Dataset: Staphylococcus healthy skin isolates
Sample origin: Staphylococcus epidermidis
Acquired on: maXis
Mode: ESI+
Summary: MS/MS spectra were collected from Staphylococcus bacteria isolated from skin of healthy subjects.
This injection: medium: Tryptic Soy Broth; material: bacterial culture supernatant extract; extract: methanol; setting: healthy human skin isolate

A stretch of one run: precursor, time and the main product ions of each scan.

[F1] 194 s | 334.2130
	(86.097,355)
	(120.082,999)
	(121.082,166)
	(129.100,180)
	(130.063,105)
	(146.097,91)
	(157.099,115)
	(166.056,114)
	(166.088,439)
	(167.087,150)
	(172.001,112)
	(178.126,157)
	(191.119,128)
	(195.041,103)
	(197.165,100)
	(200.169,108)
	(230.159,108)
	(233.165,355)
	(242.190,327)
	(243.189,124)
	(261.163,110)
	(262.158,94)
	(263.119,119)
	(273.039,91)
	(283.103,108)
	(284.145,98)
	(297.190,140)
	(310.068,98)

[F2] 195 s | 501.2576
	(116.070,282)
	(120.084,87)
	(133.061,146)
	(136.074,75)
	(173.127,353)
	(183.150,105)
	(201.125,96)
	(213.085,183)
	(215.137,358)
	(226.119,148)
	(227.123,55)
	(229.153,158)
	(230.058,56)
	(230.113,999)
	(231.114,189)
	(233.130,63)
	(240.165,57)
	(244.096,74)
	(244.117,84)
	(245.127,72)
	(262.199,53)
	(337.224,80)
	(340.163,260)
	(359.120,55)
	(408.196,54)
	(409.186,54)
	(425.264,63)
	(453.246,88)

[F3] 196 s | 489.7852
	(116.070,367)
	(173.129,305)
	(183.150,72)
	(198.123,50)
	(200.150,56)
	(201.125,117)
	(203.104,112)
	(217.135,103)
	(226.117,151)
	(228.135,51)
	(229.155,776)
	(230.120,75)
	(230.158,127)
	(231.157,90)
	(235.144,107)
	(244.127,114)
	(245.125,105)
	(247.161,63)
	(263.142,134)
	(275.147,51)
	(326.206,999)
	(327.198,181)
	(340.161,166)
	(341.151,77)
	(425.253,62)
	(453.248,147)
	(454.252,50)
	(470.263,106)

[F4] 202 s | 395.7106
	(86.098,108)
	(116.070,269)
	(120.041,88)
	(120.083,132)
	(127.089,111)
	(136.075,296)
	(155.082,92)
	(217.131,370)
	(229.152,999)
	(230.161,146)
	(233.130,416)
	(234.150,66)
	(245.130,426)
	(252.153,105)
	(261.125,467)
	(262.124,157)
	(264.140,65)
	(270.144,73)
	(286.172,68)
	(290.142,147)
	(302.148,142)
	(318.148,225)
	(330.662,117)
	(340.149,64)
	(383.235,71)
	(387.199,65)
	(391.184,67)
	(392.236,87)

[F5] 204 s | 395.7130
	(86.092,93)
	(116.062,95)
	(118.086,99)
	(121.077,85)
	(136.078,134)
	(166.089,85)
	(183.146,99)
	(193.128,88)
	(195.145,105)
	(197.127,88)
	(203.091,91)
	(213.157,105)
	(229.122,233)
	(229.154,999)
	(230.154,154)
	(233.125,152)
	(235.121,85)
	(237.135,352)
	(245.129,365)
	(251.155,147)
	(252.152,124)
	(261.124,202)
	(318.140,91)
	(350.180,92)
	(350.215,103)
	(351.228,95)
	(376.191,141)
	(394.181,138)

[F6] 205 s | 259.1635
	(86.092,26)
	(102.093,112)
	(103.043,27)
	(105.071,16)
	(120.081,147)
	(122.128,10)
	(130.079,26)
	(169.104,32)
	(171.110,26)
	(173.045,16)
	(174.101,36)
	(177.156,23)
	(188.143,34)
	(216.132,85)
	(230.043,32)
	(231.129,15)
	(233.160,60)
	(242.021,17)
	(243.116,20)
	(244.125,18)
	(259.167,999)

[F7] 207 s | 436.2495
	(86.092,360)
	(102.059,194)
	(116.068,831)
	(118.088,939)
	(169.088,399)
	(171.110,277)
	(185.166,510)
	(199.112,272)
	(211.133,225)
	(213.121,223)
	(213.159,453)
	(215.127,310)
	(217.132,528)
	(227.103,712)
	(228.097,264)
	(229.110,329)
	(229.154,248)
	(244.130,223)
	(245.127,999)
	(253.187,220)
	(284.198,308)
	(288.168,235)
	(316.140,194)
	(344.179,991)
	(345.186,197)
	(381.247,235)
	(430.249,194)
	(436.250,197)

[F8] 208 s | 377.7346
	(116.074,190)
	(166.084,122)
	(167.083,70)
	(169.135,64)
	(175.094,80)
	(183.149,181)
	(197.120,72)
	(199.092,66)
	(207.115,75)
	(211.146,104)
	(224.146,71)
	(225.164,155)
	(229.154,999)
	(230.162,194)
	(233.087,83)
	(234.168,63)
	(240.132,74)
	(246.082,63)
	(259.143,65)
	(263.142,81)
	(265.163,95)
	(282.191,185)
	(290.142,245)
	(296.196,108)
	(312.176,90)
	(332.119,64)
	(362.094,69)
	(376.228,148)

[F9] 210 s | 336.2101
	(86.096,278)
	(87.101,37)
	(98.059,50)
	(120.081,792)
	(121.084,156)
	(126.053,52)
	(132.102,999)
	(133.100,44)
	(167.118,114)
	(169.134,43)
	(171.148,546)
	(195.112,242)
	(197.130,135)
	(199.144,336)
	(200.149,53)
	(201.142,29)
	(212.135,68)
	(217.133,102)
	(218.120,29)
	(245.127,72)
	(263.135,33)
	(268.200,35)
	(279.176,99)
	(294.182,93)
	(296.194,112)
	(297.203,33)
	(314.186,138)
	(315.184,44)

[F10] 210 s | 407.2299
	(116.066,84)
	(134.065,115)
	(139.932,64)
	(147.107,134)
	(165.076,87)
	(169.125,78)
	(193.081,317)
	(213.162,68)
	(215.139,999)
	(216.109,68)
	(218.141,68)
	(229.157,67)
	(230.107,70)
	(230.165,65)
	(236.122,94)
	(238.131,92)
	(245.121,110)
	(246.133,73)
	(266.086,73)
	(278.106,65)
	(284.140,113)
	(346.097,72)
	(353.229,67)
	(354.181,91)
	(356.127,70)
	(376.219,99)
	(387.342,73)
	(407.233,119)

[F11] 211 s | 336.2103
	(86.097,437)
	(98.057,248)
	(103.053,125)
	(120.081,651)
	(121.082,135)
	(126.051,74)
	(132.074,140)
	(132.102,999)
	(133.110,95)
	(169.131,108)
	(171.150,669)
	(172.156,148)
	(180.106,77)
	(185.166,88)
	(195.111,111)
	(197.107,65)
	(197.126,125)
	(199.145,638)
	(200.149,83)
	(217.137,157)
	(245.131,196)
	(268.207,65)
	(271.166,68)
	(279.167,112)
	(294.182,104)
	(296.198,238)
	(314.188,178)
	(315.188,139)

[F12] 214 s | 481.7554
	(110.065,150)
	(116.073,95)
	(120.082,999)
	(121.075,125)
	(143.117,180)
	(171.110,327)
	(183.117,102)
	(183.149,151)
	(186.115,95)
	(199.109,133)
	(218.136,104)
	(223.105,939)
	(224.113,262)
	(226.124,119)
	(227.103,349)
	(228.100,95)
	(229.116,138)
	(229.158,245)
	(244.123,161)
	(245.131,396)
	(247.136,170)
	(280.159,122)
	(298.180,173)
	(310.207,108)
	(326.186,110)
	(387.248,195)
	(471.205,97)
	(479.263,164)

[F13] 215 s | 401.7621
	(116.071,280)
	(132.103,55)
	(166.060,90)
	(184.167,51)
	(187.113,42)
	(211.142,167)
	(212.128,54)
	(223.158,60)
	(225.122,39)
	(229.155,999)
	(230.157,130)
	(233.144,43)
	(234.128,50)
	(235.131,46)
	(239.187,41)
	(244.112,41)
	(251.152,160)
	(252.157,45)
	(261.139,61)
	(266.123,40)
	(287.168,54)
	(296.236,46)
	(317.146,40)
	(356.163,69)
	(364.209,124)
	(364.240,174)
	(365.239,71)
	(376.193,103)

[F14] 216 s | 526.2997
	(116.073,134)
	(158.083,73)
	(169.134,57)
	(171.090,319)
	(181.093,74)
	(183.147,40)
	(201.127,36)
	(215.139,428)
	(227.155,220)
	(228.150,42)
	(229.155,256)
	(230.156,41)
	(244.131,45)
	(245.129,56)
	(251.147,41)
	(267.146,50)
	(268.147,58)
	(273.134,38)
	(284.173,62)
	(312.172,308)
	(313.164,65)
	(370.172,40)
	(395.233,177)
	(413.217,227)
	(414.218,44)
	(523.290,137)
	(524.290,130)
	(526.303,999)

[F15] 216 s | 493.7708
	(86.100,59)
	(116.071,999)
	(117.065,78)
	(136.075,82)
	(171.150,86)
	(173.129,66)
	(183.146,108)
	(195.111,60)
	(197.128,62)
	(199.142,137)
	(229.157,203)
	(230.156,76)
	(235.146,225)
	(236.137,73)
	(245.118,103)
	(247.148,69)
	(252.131,93)
	(254.146,65)
	(263.140,220)
	(288.119,61)
	(302.106,56)
	(337.225,138)
	(365.222,110)
	(380.200,63)
	(383.230,98)
	(399.201,85)
	(409.251,56)
	(480.281,130)

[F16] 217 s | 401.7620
	(86.100,196)
	(116.073,743)
	(165.070,201)
	(183.095,163)
	(200.130,173)
	(216.122,187)
	(221.110,232)
	(224.157,258)
	(227.141,192)
	(229.122,270)
	(229.157,999)
	(230.155,215)
	(233.136,286)
	(234.121,220)
	(244.125,159)
	(245.109,211)
	(249.109,296)
	(251.142,455)
	(252.161,220)
	(257.119,166)
	(259.194,168)
	(279.154,336)
	(295.071,175)
	(334.182,199)
	(339.131,163)
	(362.178,206)
	(364.226,227)
	(364.250,182)

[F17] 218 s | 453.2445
	(86.094,172)
	(102.052,179)
	(116.070,361)
	(118.089,297)
	(120.081,202)
	(166.066,149)
	(166.086,614)
	(167.087,160)
	(169.101,255)
	(169.141,174)
	(195.145,160)
	(197.124,206)
	(211.149,227)
	(217.131,264)
	(218.134,200)
	(219.144,142)
	(225.069,255)
	(227.100,181)
	(227.167,149)
	(229.155,999)
	(230.157,230)
	(231.172,227)
	(233.141,176)
	(245.123,234)
	(264.147,202)
	(265.139,176)
	(344.179,321)
	(442.305,155)

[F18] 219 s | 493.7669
	(116.071,975)
	(120.086,102)
	(166.096,93)
	(172.047,95)
	(183.147,111)
	(195.081,89)
	(201.104,89)
	(217.136,165)
	(229.062,110)
	(229.153,999)
	(230.165,120)
	(236.143,124)
	(244.127,236)
	(245.134,284)
	(263.144,160)
	(272.163,91)
	(283.142,99)
	(286.127,128)
	(296.199,93)
	(311.160,93)
	(326.213,114)
	(337.224,325)
	(365.222,102)
	(383.225,91)
	(408.193,100)
	(469.261,122)
	(491.233,100)
	(491.304,126)

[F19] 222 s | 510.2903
	(116.072,326)
	(120.062,102)
	(171.149,94)
	(173.132,67)
	(183.152,114)
	(185.090,55)
	(189.131,63)
	(209.091,82)
	(215.135,156)
	(229.156,165)
	(230.161,107)
	(244.124,108)
	(245.114,404)
	(249.102,62)
	(254.144,64)
	(263.133,72)
	(282.145,999)
	(283.147,190)
	(326.210,159)
	(343.254,55)
	(367.232,212)
	(379.174,63)
	(395.174,100)
	(395.225,976)
	(396.232,331)
	(397.231,59)
	(508.296,57)
	(510.287,268)

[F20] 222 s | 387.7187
	(86.098,227)
	(116.069,203)
	(125.077,93)
	(160.078,141)
	(186.087,192)
	(197.106,139)
	(198.113,94)
	(200.136,107)
	(201.084,98)
	(203.120,195)
	(215.141,295)
	(216.107,107)
	(225.168,110)
	(228.124,102)
	(229.157,999)
	(230.150,211)
	(245.135,144)
	(250.112,106)
	(257.144,152)
	(257.182,101)
	(274.176,146)
	(285.109,170)
	(285.140,128)
	(286.142,150)
	(302.161,280)
	(303.144,99)
	(385.243,184)
	(386.215,98)

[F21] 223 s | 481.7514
	(116.075,413)
	(120.081,557)
	(194.130,170)
	(197.134,195)
	(199.109,296)
	(217.133,163)
	(218.136,312)
	(223.108,762)
	(227.103,195)
	(229.157,999)
	(230.116,192)
	(245.129,431)
	(251.151,184)
	(253.163,155)
	(260.189,170)
	(286.181,170)
	(293.110,186)
	(298.179,266)
	(303.183,168)
	(326.174,682)
	(326.212,498)
	(338.118,186)
	(360.181,234)
	(376.173,186)
	(407.266,163)
	(452.288,189)
	(452.307,173)
	(480.185,157)

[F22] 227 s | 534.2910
	(86.093,144)
	(101.070,132)
	(143.078,190)
	(167.120,168)
	(183.151,256)
	(185.088,161)
	(186.091,186)
	(215.130,120)
	(215.145,146)
	(217.129,193)
	(227.102,117)
	(229.154,999)
	(230.155,284)
	(241.154,119)
	(242.145,113)
	(244.127,116)
	(245.069,120)
	(245.113,986)
	(247.085,120)
	(258.161,108)
	(271.172,125)
	(326.168,202)
	(326.205,176)
	(342.181,212)
	(357.193,149)
	(375.242,138)
	(427.259,186)
	(516.287,229)

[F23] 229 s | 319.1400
	(145.021,45)
	(159.050,204)
	(164.081,282)
	(174.091,152)
	(188.047,145)
	(231.125,527)
	(232.134,449)
	(233.100,290)
	(233.135,89)
	(243.150,152)
	(261.104,219)
	(277.128,642)
	(293.176,156)
	(319.138,999)

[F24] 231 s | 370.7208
	(98.093,142)
	(147.063,142)
	(147.079,161)
	(160.084,161)
	(160.111,442)
	(169.126,170)
	(174.129,461)
	(176.120,145)
	(189.132,152)
	(217.085,127)
	(227.096,275)
	(228.109,223)
	(239.142,204)
	(239.188,216)
	(241.065,223)
	(241.123,148)
	(244.129,921)
	(245.127,198)
	(250.113,130)
	(273.173,278)
	(273.196,999)
	(274.193,575)
	(287.152,148)
	(296.196,170)
	(298.218,198)
	(299.121,195)
	(301.190,758)
	(369.185,130)

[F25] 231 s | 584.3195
	(116.068,108)
	(154.087,100)
	(183.149,567)
	(199.181,110)
	(211.145,376)
	(227.105,104)
	(229.153,999)
	(230.159,148)
	(231.124,448)
	(232.128,290)
	(244.130,325)
	(245.118,236)
	(245.144,142)
	(251.152,138)
	(259.124,428)
	(260.119,113)
	(263.140,300)
	(326.208,694)
	(342.176,122)
	(358.262,142)
	(360.196,254)
	(372.216,162)
	(383.233,162)
	(399.201,107)
	(427.256,108)
	(469.257,233)
	(470.258,99)
	(582.302,137)

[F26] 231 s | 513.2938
	(116.072,168)
	(148.059,100)
	(155.082,74)
	(171.143,193)
	(189.079,74)
	(215.133,74)
	(227.115,357)
	(228.120,136)
	(229.156,351)
	(238.078,77)
	(245.113,999)
	(246.119,123)
	(255.115,792)
	(256.120,211)
	(263.142,81)
	(283.109,420)
	(295.069,76)
	(298.104,86)
	(342.176,82)
	(343.186,88)
	(359.234,75)
	(370.243,89)
	(380.166,77)
	(381.160,96)
	(469.191,77)
	(509.296,76)
	(510.278,90)
	(511.287,78)

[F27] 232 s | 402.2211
	(86.089,53)
	(116.073,77)
	(143.114,62)
	(147.079,46)
	(153.060,55)
	(167.126,61)
	(181.085,56)
	(197.123,131)
	(199.108,51)
	(214.128,75)
	(228.122,100)
	(229.085,49)
	(229.153,63)
	(236.111,79)
	(243.134,999)
	(244.139,165)
	(245.152,49)
	(257.137,59)
	(280.205,45)
	(303.037,60)
	(309.131,47)
	(367.094,53)
	(384.071,75)
	(384.120,46)
	(385.036,49)
	(385.186,44)
	(400.249,49)
	(402.220,477)

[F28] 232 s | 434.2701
	(86.099,336)
	(116.073,202)
	(117.077,172)
	(120.078,184)
	(132.101,999)
	(169.133,487)
	(178.084,184)
	(195.116,394)
	(197.132,809)
	(212.088,169)
	(217.138,225)
	(219.138,243)
	(229.157,330)
	(230.114,474)
	(232.099,200)
	(239.196,166)
	(245.094,202)
	(271.183,164)
	(279.165,282)
	(285.196,220)
	(294.186,230)
	(295.181,290)
	(296.195,817)
	(342.188,269)
	(368.270,164)
	(393.256,164)
	(395.268,435)
	(396.273,271)

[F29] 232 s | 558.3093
	(116.072,162)
	(120.076,104)
	(126.059,100)
	(171.155,69)
	(177.104,71)
	(183.146,104)
	(195.109,76)
	(211.145,106)
	(215.138,694)
	(216.142,109)
	(219.112,163)
	(219.144,88)
	(220.114,60)
	(223.102,113)
	(225.113,67)
	(227.096,62)
	(227.123,126)
	(229.153,94)
	(236.139,937)
	(237.140,175)
	(263.133,203)
	(264.089,80)
	(264.135,999)
	(265.132,152)
	(360.194,244)
	(391.235,87)
	(395.176,63)
	(426.237,61)

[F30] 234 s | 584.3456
	(91.056,65)
	(116.072,116)
	(118.091,77)
	(161.077,65)
	(166.093,79)
	(169.139,80)
	(183.154,85)
	(195.114,154)
	(215.138,146)
	(229.154,508)
	(231.119,76)
	(243.135,82)
	(244.133,182)
	(255.112,93)
	(263.104,115)
	(263.142,434)
	(264.148,70)
	(280.126,77)
	(306.131,106)
	(308.207,77)
	(326.209,214)
	(360.192,999)
	(361.192,355)
	(413.102,77)
	(437.280,79)
	(501.323,66)
	(508.245,80)
	(584.342,291)

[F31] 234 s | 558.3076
	(183.129,217)
	(183.150,268)
	(198.105,220)
	(201.119,233)
	(209.157,230)
	(215.142,491)
	(217.097,233)
	(217.141,271)
	(219.112,358)
	(229.152,862)
	(236.139,670)
	(237.140,396)
	(242.124,223)
	(244.132,556)
	(245.119,999)
	(246.115,233)
	(263.143,271)
	(264.136,757)
	(281.131,223)
	(318.177,239)
	(337.229,259)
	(344.183,262)
	(360.156,220)
	(360.193,654)
	(361.195,772)
	(365.176,223)
	(400.219,262)
	(556.325,220)

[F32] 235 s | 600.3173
	(116.069,270)
	(169.139,191)
	(191.060,227)
	(206.109,298)
	(211.149,478)
	(213.166,202)
	(223.145,298)
	(229.152,934)
	(230.115,410)
	(230.147,205)
	(243.098,257)
	(247.056,207)
	(247.118,999)
	(247.152,273)
	(251.152,415)
	(275.113,852)
	(300.102,205)
	(326.220,475)
	(327.207,412)
	(344.178,366)
	(347.234,186)
	(360.173,265)
	(372.150,303)
	(485.214,199)
	(485.254,912)
	(486.261,183)
	(598.309,257)
	(600.317,644)

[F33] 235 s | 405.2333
	(130.068,90)
	(140.141,76)
	(169.094,61)
	(174.048,55)
	(195.147,220)
	(207.156,56)
	(211.133,73)
	(211.184,99)
	(223.115,56)
	(223.148,150)
	(227.099,136)
	(229.138,169)
	(239.174,116)
	(241.129,74)
	(243.147,197)
	(244.130,999)
	(245.137,162)
	(247.094,56)
	(257.127,74)
	(293.185,58)
	(320.200,63)
	(324.205,107)
	(336.175,76)
	(342.223,88)
	(352.202,88)
	(370.214,179)
	(371.222,92)
	(392.278,59)

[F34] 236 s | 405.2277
	(98.092,204)
	(115.091,121)
	(130.071,161)
	(135.066,155)
	(137.134,202)
	(148.066,230)
	(155.105,230)
	(166.082,190)
	(172.116,153)
	(181.165,118)
	(194.115,210)
	(195.148,394)
	(229.138,227)
	(233.099,130)
	(240.175,118)
	(244.129,999)
	(257.123,127)
	(275.092,173)
	(287.161,135)
	(294.182,147)
	(321.173,132)
	(324.205,446)
	(325.215,153)
	(326.158,147)
	(343.212,179)
	(361.233,138)
	(370.214,435)
	(400.198,141)

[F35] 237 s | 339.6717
	(86.094,182)
	(116.050,114)
	(116.070,797)
	(117.049,138)
	(118.039,179)
	(185.991,47)
	(211.062,62)
	(215.122,117)
	(227.174,62)
	(231.070,126)
	(239.147,76)
	(240.055,208)
	(255.091,138)
	(257.060,296)
	(258.064,682)
	(259.064,100)
	(275.098,38)
	(279.093,94)
	(279.200,70)
	(283.071,152)
	(283.147,190)
	(325.101,214)
	(325.142,999)
	(326.141,536)
	(327.157,94)
	(337.102,85)

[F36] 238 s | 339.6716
	(116.049,60)
	(116.072,337)
	(117.076,228)
	(140.053,73)
	(147.069,77)
	(161.085,84)
	(166.126,91)
	(183.148,91)
	(184.065,131)
	(184.139,89)
	(185.048,102)
	(194.123,118)
	(195.121,139)
	(211.127,84)
	(212.035,111)
	(212.053,129)
	(213.166,89)
	(230.112,86)
	(240.045,428)
	(242.050,102)
	(257.085,155)
	(258.061,501)
	(259.109,93)
	(260.076,109)
	(297.149,98)
	(325.146,999)
	(326.098,97)
	(326.150,155)

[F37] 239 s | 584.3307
	(116.072,166)
	(117.077,142)
	(183.149,500)
	(211.145,578)
	(226.119,150)
	(227.080,175)
	(227.102,205)
	(229.155,455)
	(231.122,530)
	(232.129,266)
	(242.153,590)
	(243.156,222)
	(244.131,192)
	(245.125,240)
	(245.188,170)
	(259.123,346)
	(263.133,325)
	(273.133,150)
	(283.109,171)
	(326.209,999)
	(342.181,210)
	(344.181,423)
	(356.168,156)
	(360.196,679)
	(361.173,201)
	(427.270,182)
	(582.336,143)
	(584.339,588)

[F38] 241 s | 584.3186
	(116.071,113)
	(146.043,109)
	(183.151,621)
	(198.058,95)
	(211.140,596)
	(226.122,157)
	(229.152,269)
	(231.124,999)
	(232.123,143)
	(232.138,136)
	(243.048,108)
	(245.116,207)
	(259.055,94)
	(259.119,665)
	(263.142,132)
	(309.176,91)
	(326.132,96)
	(326.202,848)
	(327.212,247)
	(344.180,188)
	(345.175,91)
	(356.162,208)
	(360.186,265)
	(378.152,109)
	(381.261,87)
	(469.254,497)
	(470.254,152)
	(584.318,564)

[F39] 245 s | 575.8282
	(116.071,102)
	(118.091,79)
	(120.081,148)
	(183.151,148)
	(197.164,148)
	(199.110,167)
	(200.139,298)
	(217.137,152)
	(225.160,246)
	(227.101,367)
	(228.142,87)
	(229.120,171)
	(229.157,215)
	(233.167,67)
	(245.130,128)
	(264.143,76)
	(326.163,67)
	(342.179,277)
	(344.180,999)
	(345.185,268)
	(391.228,106)
	(455.262,123)
	(456.267,120)
	(472.227,64)
	(473.274,246)
	(486.268,63)
	(537.302,62)
	(566.336,95)

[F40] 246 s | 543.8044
	(116.051,130)
	(116.071,999)
	(117.073,112)
	(120.053,63)
	(183.091,123)
	(199.141,64)
	(211.138,74)
	(215.130,74)
	(217.130,91)
	(223.110,74)
	(227.117,96)
	(229.157,551)
	(233.142,192)
	(245.104,105)
	(255.114,57)
	(261.136,90)
	(261.153,66)
	(326.209,120)
	(327.210,84)
	(337.153,67)
	(351.204,68)
	(352.178,67)
	(358.202,82)
	(364.175,83)
	(392.171,64)
	(471.270,68)
	(475.274,75)
	(505.255,71)

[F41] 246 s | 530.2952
	(103.076,67)
	(105.072,70)
	(116.071,82)
	(120.080,90)
	(155.084,62)
	(167.152,61)
	(202.120,83)
	(203.111,64)
	(206.061,118)
	(206.086,84)
	(215.139,76)
	(226.080,68)
	(228.100,75)
	(229.086,79)
	(229.153,999)
	(231.161,70)
	(235.012,73)
	(255.113,61)
	(273.138,130)
	(283.106,172)
	(349.201,78)
	(351.047,70)
	(356.103,64)
	(434.236,140)
	(474.209,70)
	(511.256,70)
	(527.241,77)
	(530.296,226)

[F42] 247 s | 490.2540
	(86.093,125)
	(116.070,88)
	(118.091,52)
	(120.084,51)
	(121.080,51)
	(165.101,60)
	(171.147,78)
	(194.127,51)
	(201.126,59)
	(211.180,51)
	(226.126,51)
	(229.130,198)
	(229.156,999)
	(230.149,107)
	(263.144,92)
	(291.131,66)
	(309.093,53)
	(310.237,68)
	(321.182,59)
	(327.129,64)
	(330.127,52)
	(359.160,325)
	(415.273,51)
	(415.736,51)
	(428.148,52)
	(452.210,52)
	(473.252,62)
	(487.259,67)

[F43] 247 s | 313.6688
	(87.101,56)
	(91.035,54)
	(116.070,401)
	(137.104,63)
	(139.826,83)
	(160.054,109)
	(161.042,52)
	(178.056,326)
	(183.148,66)
	(187.056,86)
	(188.042,153)
	(192.982,63)
	(200.158,59)
	(205.072,140)
	(206.053,277)
	(211.120,59)
	(214.065,65)
	(217.075,68)
	(238.120,56)
	(255.102,86)
	(257.181,66)
	(268.136,128)
	(273.091,52)
	(273.136,999)
	(274.139,121)
	(275.141,65)
	(301.128,378)
	(302.136,80)

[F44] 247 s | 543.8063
	(86.078,69)
	(116.070,999)
	(117.076,86)
	(132.098,54)
	(136.074,120)
	(137.085,46)
	(183.153,121)
	(207.110,46)
	(215.139,87)
	(227.114,57)
	(229.154,476)
	(233.141,192)
	(244.132,62)
	(245.129,61)
	(255.114,81)
	(261.137,48)
	(263.131,48)
	(287.141,49)
	(287.195,47)
	(311.156,65)
	(318.174,49)
	(326.208,72)
	(358.190,95)
	(420.163,51)
	(443.286,48)
	(472.295,49)
	(501.307,51)
	(542.120,52)

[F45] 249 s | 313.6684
	(86.094,46)
	(95.089,34)
	(116.023,24)
	(116.072,917)
	(117.071,23)
	(133.086,26)
	(160.048,148)
	(178.061,60)
	(179.069,24)
	(183.117,26)
	(183.151,71)
	(184.153,71)
	(188.046,148)
	(194.166,26)
	(200.167,77)
	(201.169,39)
	(206.001,25)
	(206.059,240)
	(207.056,35)
	(211.142,56)
	(217.069,57)
	(231.092,44)
	(255.111,63)
	(273.135,999)
	(274.137,251)
	(277.216,52)
	(301.131,475)
	(302.136,144)

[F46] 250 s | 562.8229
	(116.058,124)
	(117.078,118)
	(118.087,122)
	(171.153,264)
	(176.098,113)
	(197.125,125)
	(199.117,204)
	(199.143,297)
	(200.090,116)
	(217.117,189)
	(227.104,322)
	(229.155,411)
	(230.155,213)
	(230.180,170)
	(245.114,258)
	(247.138,138)
	(261.167,119)
	(283.132,131)
	(284.126,131)
	(295.159,272)
	(331.186,142)
	(342.183,422)
	(344.145,119)
	(344.185,999)
	(345.178,235)
	(455.248,261)
	(486.272,127)
	(555.316,186)

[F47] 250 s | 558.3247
	(116.074,399)
	(120.077,224)
	(171.115,164)
	(199.111,264)
	(204.142,334)
	(207.101,144)
	(211.141,190)
	(219.116,151)
	(227.102,175)
	(229.157,999)
	(230.155,465)
	(243.109,148)
	(244.128,208)
	(245.118,343)
	(263.143,394)
	(267.180,151)
	(285.117,137)
	(295.171,363)
	(300.150,337)
	(301.149,160)
	(303.208,164)
	(331.188,226)
	(341.155,160)
	(360.134,144)
	(360.192,968)
	(361.191,144)
	(473.288,151)
	(556.307,562)

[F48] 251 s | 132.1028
	(86.096,308)
	(90.962,101)
	(95.073,43)
	(132.104,999)

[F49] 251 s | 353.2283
	(189.120,73)
	(206.141,128)
	(238.069,160)
	(246.115,128)
	(306.101,198)
	(306.138,83)
	(313.115,156)
	(322.156,144)
	(348.221,169)
	(351.100,96)
	(351.172,182)
	(351.239,48)
	(353.226,999)

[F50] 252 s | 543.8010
	(116.071,999)
	(117.075,66)
	(120.043,36)
	(132.107,46)
	(183.148,109)
	(218.092,64)
	(227.112,31)
	(229.156,327)
	(230.157,66)
	(233.139,200)
	(240.113,33)
	(244.113,39)
	(245.103,47)
	(245.121,36)
	(261.131,70)
	(262.138,35)
	(263.137,36)
	(313.140,32)
	(317.199,29)
	(358.184,91)
	(365.158,30)
	(376.230,47)
	(386.173,37)
	(392.170,37)
	(420.160,39)
	(473.273,36)
	(528.301,28)
	(541.334,61)

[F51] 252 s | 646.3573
	(116.066,45)
	(127.090,45)
	(141.997,41)
	(160.107,93)
	(190.057,38)
	(217.119,57)
	(229.119,44)
	(229.153,141)
	(230.114,45)
	(230.143,40)
	(231.160,64)
	(244.131,60)
	(259.183,109)
	(263.139,301)
	(275.111,45)
	(284.124,38)
	(287.175,120)
	(342.174,42)
	(344.183,47)
	(345.150,42)
	(348.190,40)
	(360.192,999)
	(361.194,238)
	(373.166,41)
	(374.155,42)
	(462.281,45)
	(564.825,38)
	(646.358,275)
